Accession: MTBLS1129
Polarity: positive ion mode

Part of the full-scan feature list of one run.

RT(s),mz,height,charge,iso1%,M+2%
240,535.511,8.8e3,-,-,-
240,659.398,7.6e3,-,-,-
240,535.305,7.3e3,-,-,-
240,532.942,6.4e3,-,-,-
240,664.884,5.4e3,-,-,-
240,535.708,5.4e3,-,-,-
241,672.174,5.8e4,-,-,-
241,542.338,4.9e4,-,-,-
241,673.415,4.9e4,-,-,-
241,661.167,4.0e4,2,44,-
241,671.925,3.9e4,2,105,-
241,542.138,3.6e4,-,-,-
241,541.348,3.5e4,-,-,-
241,542.538,3.4e4,-,-,-
241,673.162,3.3e4,2,104,-
241,543.331,2.9e4,-,-,-
241,541.147,2.5e4,-,-,-
241,541.548,2.3e4,-,-,-
241,543.529,2.3e4,-,-,-
241,674.658,2.2e4,-,-,-
241,672.675,2.2e4,-,-,-
241,889.887,1.9e4,3,143,-
241,674.407,1.7e4,-,-,-
241,673.915,1.7e4,-,-,-
241,538.932,1.6e4,-,-,-
241,667.915,1.4e4,-,-,-
241,537.941,1.4e4,-,-,-
241,537.741,1.0e4,-,-,-
241,541.749,9.5e3,-,-,-
241,538.140,8.0e3,-,-,-
241,668.168,7.9e3,-,-,-
241,664.634,7.9e3,2,54,-
241,675.891,7.3e3,-,-,-
241,893.185,6.8e3,-,-,-
241,675.644,6.2e3,-,-,-
241,543.731,6.0e3,-,-,-
241,279.094,5.5e4,-,-,-
241,198.940,2.0e4,-,-,-
241,684.420,5.1e4,-,-,-
241,550.941,5.1e4,-,-,-
241,682.931,4.4e4,2,107,-
241,684.170,4.4e4,2,81,-
241,551.343,4.4e4,-,-,-
241,549.951,3.6e4,-,-,-
241,550.354,3.4e4,-,-,-
241,551.932,3.2e4,-,-,-
241,560.345,2.7e4,1,58,-
241,685.660,2.4e4,-,-,-
241,683.680,2.3e4,-,-,-
241,904.560,2.3e4,3,148,-
241,551.545,1.9e4,-,-,-
241,684.918,1.8e4,-,-,-
241,678.927,1.7e4,-,-,-
241,547.534,1.4e4,-,-,-
241,550.556,1.4e4,-,-,-
241,546.546,1.3e4,-,-,-
241,553.319,1.0e4,-,-,-
241,679.172,9.5e3,-,-,-
241,556.119,8.6e3,-,-,-
241,551.718,6.7e3,-,-,-
241,412.777,5.7e3,-,-,-
242,693.935,5.0e4,2,125,-
242,558.758,4.8e4,-,-,-
242,560.742,4.7e4,-,-,-
242,559.155,4.6e4,-,-,-
242,561.147,4.1e4,-,-,-
242,919.237,2.7e4,3,158,-
242,695.929,2.6e4,-,-,-
242,555.552,2.5e4,-,-,-
242,556.343,2.5e4,-,-,-
242,559.358,2.2e4,-,-,-
242,552.335,2.1e4,-,-,-
242,561.722,1.8e4,1,48,-
242,906.210,1.7e4,3,130,-
242,685.916,1.7e4,-,-,-
242,689.927,1.6e4,-,-,-
242,552.921,1.5e4,-,-,-
242,690.181,1.2e4,-,-,-
242,557.322,1.0e4,-,-,-
242,922.544,9.0e3,3,121,-
242,686.897,8.4e3,-,-,-
242,541.936,7.7e3,-,-,-
242,695.174,5.4e4,2,93,-
242,696.671,3.3e4,-,-,-
242,568.162,2.8e4,-,-,-
242,696.923,2.5e4,-,-,-
242,561.926,2.3e4,-,-,-
242,565.143,2.3e4,-,-,-
242,564.159,2.3e4,-,-,-
242,700.937,2.2e4,-,-,-
242,570.144,2.1e4,-,-,-
242,920.889,2.1e4,3,131,-
242,697.906,1.3e4,-,-,-
242,562.124,1.3e4,-,-,-
242,700.678,1.3e4,2,101,-
242,566.124,1.2e4,-,-,-
242,564.927,1.2e4,-,-,-
242,559.551,1.1e4,-,-,-
242,697.174,9.9e3,-,-,-
242,697.657,9.5e3,-,-,-
242,710.662,7.5e3,-,-,-
242,566.728,7.4e3,-,-,-
242,681.414,6.4e3,-,-,-
242,704.942,5.6e4,-,-,-
242,569.547,5.6e4,-,-,-
242,569.948,5.1e4,-,-,-
242,707.676,4.1e4,-,-,-
242,569.156,3.7e4,-,-,-
242,933.914,3.5e4,3,148,-
242,565.346,3.1e4,-,-,-
242,564.354,3.1e4,-,-,-
242,706.934,3.1e4,-,-,-
242,570.730,3.0e4,1,32,37
242,935.567,2.9e4,3,125,-
242,707.922,2.6e4,-,-,-
242,565.549,2.5e4,-,-,-
242,569.327,1.6e4,-,-,-
242,582.533,1.4e4,-,-,-
242,570.329,1.4e4,-,-,-
242,571.130,1.3e4,-,-,-
242,711.685,1.3e4,2,106,-
242,557.541,1.3e4,-,-,-
242,937.213,1.1e4,3,131,-
242,573.731,1.1e4,-,-,-
242,550.738,1.1e4,-,-,-
242,699.156,9.4e3,2,87,-
242,571.526,9.0e3,-,-,-
242,567.128,7.5e3,-,-,-
242,697.409,6.7e3,-,-,-
243,577.961,4.5e4,-,-,-
243,574.149,4.2e4,1,41,-
243,716.702,4.0e4,-,-,-
243,950.237,3.9e4,3,133,-
243,948.585,3.9e4,3,175,-
243,576.968,3.7e4,-,-,-
243,717.940,3.1e4,-,-,-
243,578.953,2.8e4,-,-,-
243,579.331,2.4e4,1,42,-
243,574.353,2.3e4,-,-,-
243,570.529,2.2e4,-,-,-
243,572.958,1.9e4,-,-,-
243,570.930,1.9e4,-,-,-
243,591.144,1.8e4,-,-,-
243,952.222,1.7e4,-,-,-
243,708.175,1.3e4,-,-,-
243,708.912,1.2e4,-,-,-
243,581.535,1.2e4,-,-,-
243,579.932,1.0e4,-,-,-
243,710.411,8.0e3,1,71,-
243,580.133,7.9e3,-,-,-
243,272.933,7.6e3,-,-,-
243,581.966,4.4e4,-,-,-
243,585.775,4.4e4,-,-,-
243,963.262,4.3e4,3,164,-
243,718.683,4.1e4,-,-,-
243,964.913,3.8e4,3,141,-
243,728.947,3.7e4,-,-,-
243,579.548,3.2e4,-,-,-
243,582.755,3.2e4,-,-,-
243,574.931,1.5e4,-,-,-
243,711.937,1.5e4,-,-,-
243,723.204,1.4e4,-,-,-
243,719.915,1.4e4,-,-,-
243,587.937,1.4e4,-,-,-
243,583.733,1.4e4,-,-,-
243,724.173,1.3e4,-,-,-
243,579.134,1.3e4,-,-,-
243,953.867,1.3e4,-,-,-
243,720.168,1.2e4,-,-,-
243,568.355,1.2e4,-,-,-
243,575.933,1.0e4,-,-,-
243,583.535,9.5e3,-,-,-
243,729.691,4.9e4,-,-,-
243,727.709,4.3e4,-,-,-
243,582.955,4.3e4,1,56,-
243,591.562,3.7e4,-,-,-
243,588.350,3.5e4,-,-,-
243,729.432,3.4e4,2,93,-
243,590.567,3.3e4,-,-,-
243,588.140,3.2e4,1,40,-
243,583.158,2.6e4,-,-,-
243,588.542,2.4e4,-,-,-
243,722.947,2.3e4,-,-,-
243,600.147,2.0e4,1,54,-
243,966.898,1.9e4,3,88,-
243,591.340,1.7e4,-,-,-
243,968.549,1.7e4,-,-,-
243,571.747,1.6e4,-,-,-
243,730.923,1.6e4,-,-,-
243,734.205,1.6e4,-,-,-
243,732.424,1.6e4,-,-,-
243,600.947,1.6e4,-,-,-
243,732.174,1.6e4,-,-,-
243,721.421,1.5e4,-,-,-
243,730.180,1.5e4,2,100,-
243,589.338,1.5e4,-,-,-
243,582.365,1.3e4,-,-,-
243,588.739,1.3e4,-,-,-
243,592.338,1.3e4,-,-,-
243,721.670,9.3e3,-,-,-
243,740.699,5.3e4,-,-,-
243,977.939,5.1e4,3,159,-
243,590.773,4.9e4,-,-,-
243,591.767,4.8e4,-,-,-
243,979.594,4.3e4,3,137,-
243,739.956,4.2e4,-,-,-
243,740.445,3.9e4,2,108,-
243,596.946,3.8e4,1,36,-
243,590.972,3.8e4,-,-,-
243,591.965,3.7e4,-,-,-
243,597.347,3.0e4,-,-,-
243,585.968,2.9e4,-,-,-
243,595.768,2.5e4,-,-,-
243,733.954,2.4e4,-,-,-
243,741.188,2.0e4,-,-,-
243,596.746,1.9e4,1,53,-
243,981.243,1.9e4,3,114,-
243,599.149,1.9e4,-,-,-
243,597.546,1.7e4,-,-,-
243,584.158,1.7e4,-,-,-
243,741.932,1.7e4,-,-,-
243,592.543,1.7e4,-,-,-
243,741.679,1.6e4,-,-,-
243,982.890,1.5e4,-,-,-
243,968.882,1.4e4,-,-,-
243,714.435,1.2e4,-,-,-
243,496.141,1.2e4,-,-,-
243,593.743,1.1e4,-,-,-
244,605.366,4.3e4,-,-,-
244,994.267,4.2e4,3,143,-
244,604.571,3.2e4,-,-,-
244,997.896,2.4e4,-,-,-
244,506.317,2.4e4,-,-,-
244,996.251,2.3e4,-,-,-
244,743.187,2.2e4,2,63,-
244,506.973,2.2e4,-,-,-
244,608.950,2.2e4,-,-,-
244,506.150,2.1e4,-,-,-
244,607.350,1.9e4,-,-,-
244,998.231,1.9e4,-,-,-
244,993.953,1.8e4,-,-,-
244,503.475,1.8e4,-,-,-
244,580.555,1.8e4,-,-,-
244,496.968,1.3e4,-,-,-
244,601.945,1.1e4,-,-,-
244,600.572,5.8e4,-,-,-
244,609.370,5.2e4,-,-,-
244,751.702,5.2e4,-,-,-
244,761.970,4.8e4,-,-,-
244,609.168,4.1e4,-,-,-
244,600.768,4.0e4,-,-,-
244,606.150,3.9e4,-,-,-
244,612.382,3.7e4,-,-,-
244,608.179,3.7e4,-,-,-
244,603.574,3.3e4,-,-,-
244,605.552,3.0e4,-,-,-
244,754.442,2.7e4,-,-,-
244,601.349,2.5e4,1,59,-
244,503.312,2.4e4,3,67,-
244,752.937,2.4e4,1,62,-
244,616.174,2.2e4,-,-,-
244,606.352,2.2e4,-,-,-
244,607.950,1.9e4,-,-,-
244,507.973,1.9e4,-,-,-
244,606.749,1.8e4,-,-,-
244,609.753,1.7e4,-,-,-
244,514.813,1.6e4,-,-,-
244,752.687,1.6e4,2,93,-
244,762.704,5.4e4,-,-,-
244,514.480,4.7e4,-,-,-
244,608.582,4.3e4,-,-,-
244,762.460,4.1e4,2,104,-
244,609.576,3.9e4,-,-,-
244,614.553,3.6e4,1,63,62
244,622.184,3.5e4,-,-,-
244,513.488,3.1e4,-,-,-
244,515.141,2.9e4,-,-,-
244,626.362,2.8e4,-,-,-
244,511.645,2.7e4,-,-,-
244,616.756,2.5e4,-,-,-
244,617.757,2.5e4,-,-,-
244,765.193,2.5e4,2,76,-
244,765.441,2.4e4,-,-,-
244,763.946,2.2e4,-,-,-
244,610.152,2.2e4,-,-,-
244,598.366,2.2e4,-,-,-
244,615.156,2.1e4,-,-,-
244,618.556,1.8e4,-,-,-
244,609.950,1.5e4,-,-,-
244,615.354,1.5e4,-,-,-
245,617.185,5.7e4,-,-,-
245,618.180,5.6e4,-,-,-
245,520.990,5.5e4,-,-,-
245,617.385,5.5e4,-,-,-
245,773.716,5.4e4,-,-,-
245,521.821,5.0e4,3,63,-
245,622.979,5.0e4,-,-,-
245,772.974,4.9e4,-,-,-
245,521.652,4.5e4,3,89,-
245,773.962,4.4e4,-,-,-
245,518.154,4.1e4,-,-,-
245,513.655,3.9e4,-,-,-
245,621.195,3.7e4,-,-,-
245,617.976,3.4e4,-,-,-
245,623.758,3.3e4,-,-,-
245,514.658,3.2e4,-,-,-
245,776.451,2.9e4,-,-,-
245,766.970,2.9e4,-,-,-
245,598.163,2.8e4,-,-,-
245,610.573,2.6e4,-,-,-
245,614.954,2.6e4,-,-,-
245,518.981,2.5e4,-,-,-
245,625.559,2.5e4,-,-,-
245,618.958,2.2e4,-,-,-
245,626.563,2.2e4,-,-,-
245,774.221,2.2e4,-,-,-
245,776.702,2.2e4,-,-,-
245,614.355,2.2e4,-,-,-
245,627.361,2.1e4,-,-,-
245,623.160,2.0e4,-,-,-
245,767.225,1.8e4,-,-,-
245,763.694,1.8e4,-,-,-
245,775.203,1.7e4,-,-,-
245,521.486,1.7e4,-,-,-
245,757.207,1.7e4,-,-,-
245,523.300,1.5e4,-,-,-
245,626.984,5.2e4,-,-,-
245,623.359,5.1e4,1,45,-
245,623.563,4.9e4,-,-,-
245,626.194,4.7e4,-,-,-
245,520.822,4.6e4,3,106,-
245,525.493,4.4e4,-,-,-
245,627.183,3.9e4,-,-,-
245,522.645,3.7e4,-,-,-
245,632.165,3.5e4,1,52,65
245,524.668,3.2e4,-,-,-
245,635.571,3.1e4,-,-,-
245,517.988,3.0e4,-,-,-
245,520.168,2.4e4,-,-,-
245,787.711,2.3e4,1,65,-
245,627.761,2.2e4,-,-,-
245,785.954,2.1e4,-,-,-
245,636.368,2.1e4,-,-,-
245,632.764,2.0e4,-,-,-
245,774.950,2.0e4,-,-,-
245,777.978,1.9e4,-,-,-
245,522.815,1.9e4,-,-,-
245,627.558,1.5e4,-,-,-
245,536.326,5.8e4,3,133,-
245,528.990,5.6e4,3,96,-
245,784.723,5.3e4,-,-,-
245,783.978,5.0e4,2,92,-
245,795.976,4.6e4,-,-,-
245,632.366,4.5e4,-,-,-
245,629.997,4.3e4,-,-,-
245,527.510,4.1e4,2,48,-
245,529.986,3.8e4,-,-,-
245,527.672,3.4e4,3,60,-
245,526.152,3.2e4,3,68,-
245,634.366,3.1e4,-,-,-
245,615.777,3.0e4,-,-,-
245,635.367,2.9e4,-,-,-
245,639.797,2.9e4,-,-,-
245,619.381,2.7e4,-,-,-
245,626.390,2.7e4,-,-,-
245,644.173,2.6e4,-,-,-
245,524.507,2.5e4,-,-,-
245,526.658,2.2e4,-,-,-
245,636.563,1.7e4,-,-,-
246,532.829,5.4e4,-,-,-
246,795.723,5.4e4,-,-,-
246,543.340,5.2e4,-,-,-
246,634.996,5.1e4,-,-,-
246,537.160,5.1e4,3,78,-
246,537.321,5.0e4,3,60,-
246,534.845,4.7e4,-,-,-
246,640.973,4.6e4,1,46,-
246,641.184,4.2e4,-,-,-
246,627.987,4.0e4,-,-,-
246,647.606,4.0e4,-,-,-
246,641.373,4.0e4,-,-,-
246,525.324,3.7e4,3,113,-
246,532.011,3.7e4,-,-,-
246,536.163,3.6e4,-,-,-
246,534.675,3.6e4,3,129,-
246,643.373,3.4e4,-,-,-
246,644.394,3.2e4,-,-,-
246,805.006,2.6e4,-,-,-
246,643.170,2.6e4,-,-,-
246,641.574,2.4e4,-,-,-
246,640.771,1.5e4,-,-,-
246,532.661,5.5e4,3,74,-
246,644.593,5.4e4,-,-,-
246,542.019,4.9e4,3,74,-
246,533.658,4.8e4,-,-,-
246,794.985,4.7e4,-,-,-
246,653.597,4.6e4,-,-,-
246,542.519,4.5e4,-,-,-
246,541.165,4.4e4,-,-,-
246,539.516,4.3e4,-,-,-
